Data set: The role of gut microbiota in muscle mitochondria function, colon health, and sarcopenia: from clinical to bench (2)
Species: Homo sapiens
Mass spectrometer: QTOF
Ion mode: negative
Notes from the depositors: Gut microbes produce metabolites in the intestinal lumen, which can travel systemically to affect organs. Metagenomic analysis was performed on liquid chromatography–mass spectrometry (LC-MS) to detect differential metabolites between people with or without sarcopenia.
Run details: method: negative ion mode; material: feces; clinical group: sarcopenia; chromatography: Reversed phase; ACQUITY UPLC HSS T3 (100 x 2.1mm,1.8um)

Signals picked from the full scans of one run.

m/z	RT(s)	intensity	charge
497.105	330	7.0e2	-
281.066	330	5.4e2	-
345.227	330	4.6e2	-
538.097	330	3.8e2	-
601.983	330	3.8e2	-
607.309	330	3.1e2	-
100.991	330	1.2e3	-
495.106	330	9.5e2	-
307.075	330	9.5e2	-
599.987	330	7.3e2	-
557.095	330	5.7e2	-
597.989	330	5.4e2	-
555.083	330	4.6e2	-
519.152	330	4.5e2	-
564.010	330	3.6e2	-
279.069	331	1.3e3	-
537.073	331	5.8e2	-
562.013	331	4.0e2	-
413.166	331	3.6e2	-
174.997	331	1.2e3	-
321.181	331	1.1e3	-
259.181	331	8.0e2	-
341.162	331	6.0e2	-
253.107	331	4.7e2	-
384.176	332	6.1e2	-
224.827	332	4.7e2	-
357.158	332	4.6e2	-
565.281	332	4.1e2	-
103.977	332	2.6e2	-
381.030	333	7.5e2	-
611.343	333	1.4e3	1
509.890	333	1.1e3	-
465.003	333	4.8e2	-
229.144	333	4.6e2	-
241.144	333	4.5e2	-
647.319	333	4.0e2	-
713.097	333	4.0e2	-
565.906	333	3.2e2	-
403.013	334	4.7e2	-
659.327	334	3.8e2	-
493.014	334	3.8e2	-
508.992	334	3.3e2	-
323.047	334	3.3e2	-
609.327	334	3.0e2	-
389.172	334	1.1e3	1
783.209	334	5.8e2	-
115.030	334	4.3e2	-
673.305	334	3.8e2	-
307.166	334	3.4e2	-
268.953	334	3.2e2	-
261.169	334	2.9e2	-
467.265	335	1.1e3	1
704.312	335	5.4e2	-
530.261	335	4.2e2	-
482.134	335	3.3e2	-
363.941	335	3.0e2	-
679.293	335	3.8e2	-
529.265	335	3.3e2	-
673.342	336	1.2e3	-
657.346	336	4.8e2	-
211.946	336	4.4e2	-
645.312	336	3.9e2	-
119.948	336	2.8e2	-
215.129	337	1.4e3	-
371.189	337	5.5e2	-
705.368	337	3.8e2	-
718.332	337	3.1e2	-
125.874	337	2.9e2	-
210.949	338	4.2e2	-
520.910	338	2.6e2	-
172.994	338	8.6e2	-
409.136	338	4.1e2	-
430.226	338	3.2e2	-
253.826	338	2.9e2	-
407.138	339	8.6e2	-
616.046	339	6.0e2	-
618.047	339	5.8e2	-
473.109	339	4.9e2	-
433.198	339	1.4e3	1
787.287	339	9.7e2	-
466.264	339	9.1e2	-
496.194	339	6.8e2	-
413.078	339	5.4e2	-
271.061	340	1.4e3	-
492.919	340	9.5e2	-
479.035	340	7.3e2	-
495.195	340	6.9e2	-
551.927	340	5.3e2	-
495.012	340	4.0e2	-
439.246	340	4.0e2	-
158.847	340	3.4e2	-
568.293	340	1.5e3	1
442.189	340	7.4e2	-
620.056	340	4.7e2	-
241.793	341	3.1e2	-
981.015	341	2.8e2	-
677.294	341	1.1e3	1
704.312	341	5.7e2	1
493.242	342	1.1e3	-
675.325	342	9.0e2	-
440.275	342	7.5e2	-
194.956	342	3.4e2	-
245.895	342	3.1e2	-
256.822	342	4.1e2	-
556.238	342	4.0e2	-
409.189	343	1.0e3	-
413.256	343	6.5e2	-
656.319	343	5.0e2	-
407.279	343	5.6e2	-
258.819	343	3.7e2	-
110.984	343	2.4e2	-
611.342	344	1.5e3	1
674.333	344	8.9e2	-
351.180	344	8.0e2	-
647.233	344	6.2e2	-
323.161	344	4.1e2	-
663.157	344	9.9e2	-
389.033	344	7.3e2	-
364.940	344	6.6e2	-
657.316	344	4.6e2	-
220.095	344	4.3e2	-
551.927	344	4.3e2	-
647.318	344	4.0e2	-
451.024	345	6.9e2	-
218.079	345	5.9e2	-
428.175	345	4.7e2	-
495.012	345	4.4e2	-
116.050	345	4.2e2	-
183.140	345	3.8e2	-
553.924	345	3.4e2	-
413.078	345	6.3e2	-
366.938	345	5.2e2	-
136.891	345	3.7e2	-
625.321	346	2.6e2	-
283.118	346	8.2e2	-
243.160	346	4.1e2	-
127.113	347	8.9e2	-
641.352	347	8.3e2	1
222.831	347	3.8e2	-
256.821	347	3.2e2	-
125.874	347	3.0e2	-
210.950	348	5.1e2	-
166.866	348	2.9e2	-
258.819	348	3.4e2	-
173.013	349	4.0e2	-
129.092	349	1.1e3	-
268.953	349	4.1e2	-
981.014	349	3.2e2	-
461.948	350	7.0e2	-
363.941	350	3.4e2	-
429.194	351	8.0e2	-
395.080	351	6.9e2	-
253.123	351	6.0e2	-
407.279	351	4.2e2	-
342.098	351	6.0e2	-
643.331	351	4.5e2	-
329.232	352	1.3e3	-
655.332	352	5.6e2	-
520.910	353	3.4e2	-
117.020	353	4.9e2	-
401.087	353	4.2e2	-
222.834	353	3.7e2	-
158.847	353	3.1e2	-
197.764	354	4.1e2	-
170.886	354	4.7e2	-
311.998	354	3.7e2	-
216.881	354	3.4e2	-
467.264	355	5.7e2	-
199.762	355	2.6e2	-
220.846	355	5.5e2	-
257.175	355	4.6e2	-
607.312	356	5.1e2	-
179.841	356	3.9e2	-
201.025	356	5.2e2	-
439.146	356	5.2e2	-
194.956	356	3.8e2	-
672.323	357	4.6e2	-
645.305	357	3.5e2	-
804.322	357	3.9e2	-
526.300	358	7.8e2	-
157.054	358	5.4e2	-
467.122	358	4.7e2	-
409.134	358	4.3e2	-
499.281	358	4.2e2	-
256.821	358	4.0e2	-
438.151	358	3.7e2	-
407.138	358	9.3e2	-
473.109	358	8.8e2	-
514.123	358	8.1e2	-
323.184	358	5.4e2	-
549.095	358	5.1e2	-
496.112	358	4.1e2	-
428.064	359	4.4e2	-
136.892	359	3.0e2	-
177.845	359	2.8e2	-
426.065	359	6.0e2	-
364.197	359	4.1e2	-
475.107	359	3.3e2	-
689.304	360	6.1e2	-
334.166	360	4.0e2	-
662.284	360	3.3e2	-
269.137	360	3.0e2	-
464.301	360	1.1e3	1
103.977	360	3.5e2	-
125.874	361	3.5e2	-
981.016	361	3.2e2	-
397.204	362	9.4e2	-
482.134	362	5.3e2	-
110.984	362	2.9e2	-
389.985	363	1.2e3	-
419.139	363	1.1e3	1
167.144	363	1.1e3	-
314.117	363	7.5e2	-
643.332	363	5.0e2	-
327.111	363	4.8e2	-
394.244	363	3.9e2	-
330.086	363	1.5e3	-
391.982	363	1.2e3	-
239.092	363	9.2e2	-
409.188	363	4.9e2	-
349.093	363	3.5e2	-
158.846	363	2.7e2	-
528.137	364	6.9e2	-
407.279	364	5.2e2	-
485.325	364	1.3e3	1
390.156	364	7.5e2	-
269.136	364	3.1e2	-
419.182	365	4.1e2	-
495.330	366	5.7e2	-
487.230	366	1.1e3	-
550.223	366	5.3e2	-
305.175	366	5.2e2	-
258.819	366	4.0e2	-
563.215	366	3.9e2	-
590.112	366	3.5e2	-
566.191	367	4.8e2	-
520.908	368	3.1e2	-
363.941	368	2.7e2	-
529.867	368	2.3e2	-
224.826	368	3.9e2	-
222.952	369	1.2e3	-
253.827	369	3.7e2	-
673.341	369	3.5e2	-
170.886	370	4.7e2	-
179.842	370	3.5e2	-
254.948	370	3.0e2	-
171.102	370	2.6e2	-
145.040	370	4.6e2	-
394.243	371	8.4e2	-
211.946	371	7.3e2	-
367.224	371	5.3e2	-
216.880	371	5.2e2	-
131.038	371	4.1e2	-
177.845	371	3.2e2	-
443.210	371	3.3e2	-
391.178	371	2.6e2	-
257.176	372	3.4e2	-
194.928	373	9.1e2	-
182.930	373	2.8e2	-
451.269	373	1.0e3	-
195.933	373	9.5e2	-
129.092	373	8.2e2	-
202.153	373	3.0e2	-
245.895	374	7.1e2	-
197.904	374	6.5e2	-
166.865	374	3.9e2	-
393.275	374	3.7e2	-
103.977	374	2.4e2	-
192.958	374	9.8e2	-
159.045	374	4.9e2	-
459.237	374	4.4e2	-
204.030	374	4.3e2	-
609.327	374	3.7e2	-
363.941	374	3.2e2	-
119.947	375	4.5e2	-
269.248	375	3.4e2	-
299.186	375	1.4e3	-
198.907	375	5.1e2	-
482.133	376	9.3e2	-
463.233	376	6.9e2	-
241.793	376	3.0e2	-
429.122	376	4.1e2	-
841.299	377	8.2e2	1
541.098	377	1.0e3	-
507.133	377	9.0e2	-
503.156	377	8.3e2	-
299.154	377	4.8e2	-
543.099	377	3.8e2	-
581.994	378	1.4e3	1
195.082	378	1.2e3	-
189.061	378	6.9e2	-
159.051	378	5.9e2	-
585.091	378	3.9e2	-
508.129	378	1.2e3	-
363.137	378	1.1e3	1
393.148	378	1.0e3	-
129.004	378	8.1e2	-
548.015	378	5.9e2	-
883.269	378	4.0e2	-
320.109	378	3.6e2	-
546.019	379	6.2e2	-
156.046	379	5.2e2	-
881.268	379	4.3e2	-
539.089	379	1.2e3	1
1021.420	379	1.0e3	1
509.130	380	3.4e2	-
479.112	380	1.3e3	1
662.255	380	1.1e3	1
599.260	380	6.1e2	-
497.156	381	9.1e2	-
635.237	381	8.2e2	-
411.031	381	3.2e2	-
449.194	381	1.3e3	-
629.223	381	5.0e2	-
110.984	381	2.8e2	-
512.187	382	4.4e2	-
281.247	382	2.4e2	-
211.947	383	9.9e2	-
469.226	383	4.3e2	-
470.224	383	3.8e2	-
521.301	383	4.4e2	-
243.160	383	2.8e2	-
119.947	384	4.3e2	-
329.232	384	4.1e2	-
593.332	384	7.2e2	-
141.128	385	1.0e3	-
327.217	385	5.8e2	-
203.832	385	5.1e2	-
319.165	385	4.5e2	-
241.145	385	4.0e2	-
229.144	385	3.7e2	-
258.819	386	3.8e2	-
81.954	386	3.4e2	-
187.134	387	5.0e2	-
218.876	387	4.4e2	-
218.006	387	3.5e2	-
256.821	387	4.5e2	-
499.915	387	2.4e2	-
245.895	388	6.5e2	-
471.240	388	4.1e2	-
224.826	388	3.6e2	-
373.168	388	3.5e2	-
114.935	388	3.3e2	-
217.850	388	3.9e2	-
177.845	388	3.1e2	-
416.196	389	5.0e2	-
334.169	389	3.4e2	-
437.148	389	5.8e2	-
376.187	389	3.6e2	-
143.991	389	3.2e2	-
206.974	389	3.2e2	-
101.002	389	2.4e2	-
141.017	390	9.1e2	-
197.904	390	6.5e2	-
143.866	390	5.5e2	-
182.930	390	3.6e2	-
509.348	390	3.0e2	-
329.232	390	1.2e3	-
568.291	390	2.6e2	-
117.020	391	4.9e2	-
172.883	391	2.6e2	-
195.102	391	4.9e2	-
194.956	392	4.6e2	-
166.865	392	4.1e2	-
291.160	392	3.4e2	-
520.907	393	3.3e2	-
364.938	393	2.9e2	-
170.886	393	4.5e2	-
216.880	394	4.8e2	-
550.318	394	4.2e2	-
210.949	394	8.4e2	-
418.212	395	8.4e2	-
327.217	395	4.4e2	-
326.013	395	2.4e2	-
455.167	395	1.1e3	-
363.941	396	3.5e2	-
455.097	396	3.2e2	-
153.868	396	3.7e2	-
559.998	397	5.4e2	-
392.228	397	4.0e2	-
499.916	397	2.7e2	-
113.999	398	1.0e3	-
549.125	398	1.0e3	-
537.059	398	1.0e3	-
555.081	398	6.6e2	-
561.995	398	4.6e2	-
420.085	398	3.8e2	-
571.047	398	2.9e2	-
909.221	398	7.2e2	1
538.069	398	6.0e2	-
473.089	398	5.4e2	-
520.099	398	4.5e2	-
857.293	398	3.4e2	-
487.245	399	7.2e2	-
572.378	400	6.8e2	-
405.263	400	5.9e2	-
497.346	401	8.6e2	-
419.137	401	4.0e2	-
473.302	401	5.9e2	-
241.793	402	3.9e2	-
